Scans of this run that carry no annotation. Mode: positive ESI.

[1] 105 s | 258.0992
#peak_mz  Height
93.1068  5
142.1521  100
156.3465  48
199.0870  18

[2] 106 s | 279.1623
#peak_mz  Height
113.8939  48
115.9632  54
128.9466  50
149.0250  66
182.1077  55
217.9908  55
220.9730  100

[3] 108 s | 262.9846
#peak_mz  Height
105.0673  100
109.0976  20
136.1053  4
163.1257  6
182.9847  17
203.0605  10
220.9016  11
221.8101  15
245.2839  83

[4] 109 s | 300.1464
#peak_mz  Height
108.1222  6
122.9775  5
184.1051  27
199.0971  24
208.2537  11
212.1580  40
214.9984  3
225.2365  9
231.2308  3
232.2202  11
240.2443  13
241.1552  27
256.7765  26
272.8135  9
283.2986  100

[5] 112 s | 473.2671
#peak_mz  Height
125.1656  19
201.2218  69
253.0710  83
268.9908  9
285.1876  32
325.2808  56
336.9460  32
341.0728  8
369.3445  16
385.2085  33
388.0272  34
391.0207  100
399.9479  14
417.2798  51
443.2816  14
446.9389  13
455.4883  51
456.5023  39

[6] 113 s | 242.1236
#peak_mz  Height
102.0838  9
117.0162  4
141.8369  18
155.9886  46
180.9898  39
182.1262  10
207.2331  100
210.2239  27
225.1774  57

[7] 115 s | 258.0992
#peak_mz  Height
130.0460  2
141.9469  2
143.9776  2
202.7666  2
204.8302  2
258.0973  100

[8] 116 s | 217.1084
#peak_mz  Height
55.0158  4
129.0769  5
142.9716  8
155.0882  54
158.1173  17
161.1010  17
171.2033  7
173.1827  82
199.2002  100

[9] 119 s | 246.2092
#peak_mz  Height
128.9817  7
131.1221  10
178.2105  19
228.2444  100
229.2598  21
231.1285  4

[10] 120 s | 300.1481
#peak_mz  Height
106.1090  3
142.9672  6
198.1401  11
238.8174  13
240.1942  40
243.0887  15
259.0466  20
281.1631  3
282.2680  60
283.2276  100

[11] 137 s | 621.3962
#peak_mz  Height
133.0493  12
177.0986  16
199.2439  12
221.1197  24
229.0135  5
243.2373  5
265.1487  11
309.2465  8
317.8521  9
339.7954  4
353.2534  8
383.7302  4
397.3023  9
449.8431  7
471.6660  12
494.0107  6
515.7156  8
537.7137  10
546.7887  6
547.5204  5
559.1547  7
560.0357  7
568.8087  32
569.4167  5
590.9211  41
604.2369  100
604.8870  23
612.8362  34

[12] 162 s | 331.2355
#peak_mz  Height
185.1373  100
187.1422  11
199.1432  17
256.2129  11

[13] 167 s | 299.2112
#peak_mz  Height
155.0845  9
184.1625  4
198.1154  100
199.0193  3
228.0153  2
229.0644  3
255.1623  3
256.1719  11
267.2733  11
281.2747  6
282.2040  3

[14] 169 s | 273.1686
#peak_mz  Height
84.0843  14
110.1008  10
119.1035  14
125.0553  25
139.1484  5
155.0621  34
159.2010  10
187.0792  15
198.0850  20
204.1901  30
217.1306  100
227.1583  47
229.0985  34
243.1678  9
254.0462  9
255.2221  82
256.0796  18

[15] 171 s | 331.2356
#peak_mz  Height
185.1094  100
187.1176  9
199.1291  23
256.2069  11

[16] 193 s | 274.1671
#peak_mz  Height
115.9309  17
130.1721  28
150.1879  4
172.1581  100
177.1549  17
200.0428  15
228.0569  11
246.2055  38
247.1400  15
256.1509  62

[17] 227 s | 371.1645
#peak_mz  Height
89.0476  14
129.0537  63
147.0700  13
161.0254  8
170.9962  7
177.1573  9
198.2150  9
239.1436  7
240.2645  8
241.2127  16
245.2549  7
255.2280  7
259.2249  100
268.2775  19
283.2666  8
299.3309  6
309.2721  9
310.3737  11
311.3065  53
312.3028  21
313.3719  7
335.2398  9
343.3689  10
352.3810  15
353.2918  41
355.2054  9
362.1644  17
362.8508  20

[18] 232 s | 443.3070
#peak_mz  Height
117.0950  100
317.2920  3
327.3236  6
328.2879  6
337.8999  4
358.2406  4
381.9314  3
383.0926  5
384.4455  12
385.3004  26
397.3334  2
398.8014  2
400.0049  2
406.3956  3
425.4117  21
426.4594  25
434.9348  5

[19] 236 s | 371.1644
#peak_mz  Height
111.1356  23
128.9878  100
133.1514  44
135.1400  4
147.1159  84
163.2028  5
177.1463  5
193.2223  4
205.1470  5
219.0903  5
221.2690  10
227.1530  8
228.2377  11
258.7536  10
261.1917  15
265.9342  9
288.2809  7
307.6952  5
309.2863  9
311.3365  66
312.1913  7
327.3788  13
328.1560  11
335.3325  5
339.3051  5
354.1842  7
355.2210  40
362.3165  40

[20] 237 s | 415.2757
#peak_mz  Height
117.1341  100
119.0685  23
123.0793  5
182.9127  2
219.0285  6
277.0920  4
286.1088  7
295.1653  4
297.2262  5
310.2584  3
355.4364  7
357.2288  42
371.3914  3
379.3556  6
397.0826  18
398.3575  8
399.3702  3
406.3659  9

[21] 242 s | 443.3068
#peak_mz  Height
103.0123  5
117.1586  100
177.1433  3
217.2496  2
235.2368  4
261.2632  2
279.2200  2
340.0242  2
341.2723  13
342.2539  3
349.2941  2
369.2941  4
381.4009  3
385.0134  42
425.3654  97
426.4420  68

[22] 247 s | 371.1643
#peak_mz  Height
111.1286  15
129.0926  67
132.8574  7
147.1088  48
159.1281  3
161.1894  3
177.2311  11
227.2021  4
228.1998  13
239.1498  3
241.0726  22
245.2604  3
259.2351  100
271.1306  5
273.8504  6
297.2702  8
313.2482  9
315.3919  4
335.1593  3
337.3631  3
339.1233  9
340.3492  6
352.3735  33
353.4308  53
355.2133  28
356.3688  4
362.1775  7
362.9112  8

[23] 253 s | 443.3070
#peak_mz  Height
117.0693  100
183.0103  2
197.1611  3
203.1714  2
211.0232  6
243.0055  2
302.9514  3
304.3087  6
309.3148  4
325.1612  8
355.2244  3
358.2017  3
369.3072  8
383.4612  16
385.0849  58
385.8854  5
399.3347  3
400.0986  2
405.4513  3
407.4656  5
415.3981  6
425.3907  11
426.3706  3

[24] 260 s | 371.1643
#peak_mz  Height
111.1393  29
117.9714  8
123.1166  5
129.0782  67
146.9676  51
165.0748  8
177.1494  16
185.1179  5
191.1845  8
202.0738  5
213.0227  9
215.1389  5
216.2747  8
227.1661  5
241.0069  18
245.2353  6
259.2113  100
265.3179  9
279.2800  18
310.6823  13
313.3028  23
329.1037  6
330.3166  4
335.4162  6
353.2889  43
354.3039  13
355.1660  11
362.2533  10

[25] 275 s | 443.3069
#peak_mz  Height
117.0499  100
196.9826  2
201.0844  2
243.2388  3
292.2771  2
311.3666  5
316.2601  2
317.3482  2
334.1600  3
355.3701  6
356.9174  19
358.3026  16
362.8616  15
365.4383  4
368.2233  2
371.0533  76
371.8113  14
372.4142  2
382.3321  6
385.0495  62
407.4088  4
408.2959  6
417.4268  4
424.3336  5
425.2214  15
426.3607  2

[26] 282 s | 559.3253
#peak_mz  Height
237.0450  5
251.9588  10
258.8283  8
265.2091  5
280.7917  5
286.1800  5
296.0703  6
308.8764  5
316.8381  5
369.2639  6
381.4493  5
421.3740  72
422.3047  6
457.9719  15
465.6762  35
466.3312  87
466.9653  12
477.4909  6
481.2933  7
487.1143  24
491.4805  18
492.7525  100
497.1214  22
497.8185  10
513.6801  5
542.4737  5
547.5101  7
550.2164  11

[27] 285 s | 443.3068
#peak_mz  Height
117.0403  100
283.1117  2
293.2937  3
315.1140  8
337.2524  3
340.4088  2
362.2902  2
369.3525  2
371.4146  4
381.4115  2
383.2141  5
384.3545  15
385.2280  36
393.3274  2
407.3688  3
411.3820  2
412.0238  2
424.4138  3
434.0457  95
434.8882  25

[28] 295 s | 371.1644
#peak_mz  Height
85.1131  3
111.1157  3
129.1228  6
147.0580  5
209.1807  4
211.1948  7
227.2032  5
235.2647  4
241.2504  7
251.1153  34
253.1981  2
259.2019  12
261.2608  3
268.2484  5
269.2611  3
279.1831  10
281.1664  6
297.1409  100
310.3235  2
311.3314  12
324.2101  4
325.2452  23
327.2112  6
343.1808  55
353.2891  22
354.2354  4
355.3109  3

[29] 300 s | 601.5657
#peak_mz  Height
301.2681  100
336.7064  5
371.2937  8
397.1814  5
407.8811  4
424.1007  6
433.9392  7
441.2486  5
447.9565  5
455.8225  4
492.4679  12
528.7371  18
529.4828  12
534.7490  8
539.4432  8
540.4034  8
542.4608  5
543.3083  4
547.4327  5
550.9225  27
551.5337  7
554.5441  11
555.4797  5
558.3668  5
564.4221  5
567.3449  6
577.7789  8
584.3890  16

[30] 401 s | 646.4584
#peak_mz  Height
221.1052  3
502.9208  2
524.9850  2
538.2770  10
538.9514  3
545.6940  2
546.9661  100
570.3812  4
576.0248  23

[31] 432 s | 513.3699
#peak_mz  Height
90.0635  7
133.0866  100
134.0900  10
177.1130  21
178.1169  4
221.1395  3
239.1503  3
283.1766  3
327.2025  18
328.2057  6

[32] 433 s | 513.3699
#peak_mz  Height
133.0725  3
327.2321  100
328.2416  35
374.7506  7
375.4123  23
454.6720  5
455.3343  17
494.4681  5
495.4445  40
496.4360  22

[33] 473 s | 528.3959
#peak_mz  Height
104.1074  49
113.9367  5
152.0331  6
184.0745  100
219.8446  6
229.9229  6
271.1377  5
323.1986  6
324.0499  6
336.0096  7
511.3983  17
528.4008  21

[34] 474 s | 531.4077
#peak_mz  Height
104.1075  41
105.1107  10
184.0743  100
185.0778  25
186.0786  5
347.3384  2
512.3943  9

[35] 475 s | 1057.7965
#peak_mz  Height
104.1075  59
184.0743  80
258.1116  3
346.3349  2
511.3916  15
528.3959  2
529.4022  100
530.4056  3

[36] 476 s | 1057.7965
#peak_mz  Height
511.4072  10
528.5529  4
529.6472  100
543.4041  4
632.4801  15

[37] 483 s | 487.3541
#peak_mz  Height
346.7142  100
426.4280  11
469.4038  87
470.1343  32

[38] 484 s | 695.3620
#peak_mz  Height
184.1470  54
185.1236  20
283.2446  23
339.1195  18
350.0181  20
387.2753  18
429.3955  13
465.4005  19
505.5178  19
506.4784  18
516.0205  16
523.3995  21
531.5856  68
541.6009  21
563.1967  26
569.3156  22
605.5588  13
607.5689  14
613.3856  100
622.0068  14
634.5511  17
654.9853  18
662.4613  15
674.8704  15
676.6108  29
677.4421  14
678.7400  22
679.9275  22

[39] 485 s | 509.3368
#peak_mz  Height
164.0426  4
184.0592  4
367.3713  19
368.3858  58
386.4025  9
449.3806  2
453.3459  3
465.5482  47
467.4909  3
490.4839  9
491.3828  100

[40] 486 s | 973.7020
#peak_mz  Height
346.3316  16
469.2717  23
486.5384  5
487.3329  100
488.2888  3
912.5523  6

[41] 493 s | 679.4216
#peak_mz  Height
301.2202  6
323.2433  5
378.3471  6
401.2937  51
535.4224  5
574.4713  6
617.8055  7
621.3801  6
636.4340  6
661.3596  100
662.4324  84

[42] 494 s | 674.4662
#peak_mz  Height
90.0634  23
91.0639  6
133.0866  100
134.0900  39
135.0909  8
143.1678  2
177.1130  27
178.1163  12
179.1168  3
180.9160  2
221.1393  5
246.8377  2
299.7733  3
328.0786  3
391.2706  2
409.2267  2
419.0808  2
521.6661  2
531.3179  7
536.3372  3
536.9600  3
546.7725  3
610.3795  3

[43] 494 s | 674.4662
#peak_mz  Height
177.0701  5
178.1329  3
179.0871  2
221.1827  2
353.3101  3
354.3578  2
372.3261  3
416.4822  3
417.3446  2
459.3334  50
460.3196  100
461.3239  100
527.3643  2
531.4439  2
544.0779  3
545.2685  18
583.4249  3
600.2878  5
601.1933  9
639.4396  4
641.0189  2
655.7458  5
656.6535  15
657.4279  22

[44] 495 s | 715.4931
#peak_mz  Height
199.1022  23
229.8382  32
273.7061  27
309.2909  23
347.3940  44
364.3899  29
384.9459  37
480.8565  26
521.7281  30
555.2457  26
576.1138  40
585.0920  47
590.5686  32
612.3408  53
621.0500  42
623.4974  46
634.6080  57
637.6128  85
639.4230  52
649.5377  100
655.0675  65
657.5701  59
669.3234  73
671.4566  29
672.8408  32
683.7209  33
697.6266  96
698.5115  36

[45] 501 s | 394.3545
#peak_mz  Height
195.1006  5
209.1446  16
375.4208  3
377.3832  100

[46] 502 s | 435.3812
#peak_mz  Height
103.0091  5
125.0248  19
133.0792  11
183.9778  100
185.0534  9
204.9930  5
251.2714  4
287.2316  5
289.2844  11
291.1844  7
304.6660  6
305.3170  6
317.0472  4
321.2244  12
323.0862  8
329.7119  11
333.3761  12
347.4180  6
352.9413  20
365.0384  10
371.2206  4
373.3446  4
375.3304  17
376.3854  17
377.3933  35
389.3184  6
399.4392  8
417.4389  74

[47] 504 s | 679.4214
#peak_mz  Height
279.2332  2
283.7201  2
291.2693  6
292.2261  5
301.2814  4
323.0491  3
379.2238  2
388.6518  3
397.1629  3
401.2638  11
422.0958  2
447.5179  2
531.6018  3
574.5366  2
583.3590  5
597.2377  4
617.3291  3
618.4416  2
619.2660  2
630.1823  2
633.1984  4
635.1930  3
644.7050  2
660.5560  12
661.5730  40
662.4562  100
663.4230  2
664.4838  4

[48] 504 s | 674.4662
#peak_mz  Height
184.0857  17
340.8806  28
342.7886  29
366.2214  20
453.9793  27
459.2916  100
460.2978  76
461.4144  62
527.4512  20
538.1693  23
541.0734  31
544.2614  58
545.3303  49
547.0367  36
583.4470  18
599.6734  27
600.5015  29
601.6160  52
613.4456  17
614.4758  27
615.4518  35
624.4179  19
631.4800  34
639.5698  28
643.6859  46
655.7864  20
656.8948  38
657.5491  47

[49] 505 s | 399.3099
#peak_mz  Height
111.0414  5
123.0487  4
198.9695  14
255.0854  13
269.2088  2
272.1929  5
273.1788  11
299.2333  100
301.3612  4
309.3112  5
316.9122  5
325.1916  2
330.9588  4
336.2933  3
338.3300  16
339.2720  4
341.2421  3
367.4360  4
380.3177  6
381.2486  24

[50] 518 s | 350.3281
#peak_mz  Height
100.0549  3
143.0013  10
151.1844  17
171.1275  100
217.2205  2
218.1591  88
318.3747  2
332.1126  8
333.2054  38

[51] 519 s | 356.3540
#peak_mz  Height
338.3436  1
356.3542  100

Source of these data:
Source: Homo sapiens
MS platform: LTQ Orbitrap Velos
Strain: HEK293T
Material: cells
Time: 48 h
Treatment: viral protein NSP11 plasmid
Dataset: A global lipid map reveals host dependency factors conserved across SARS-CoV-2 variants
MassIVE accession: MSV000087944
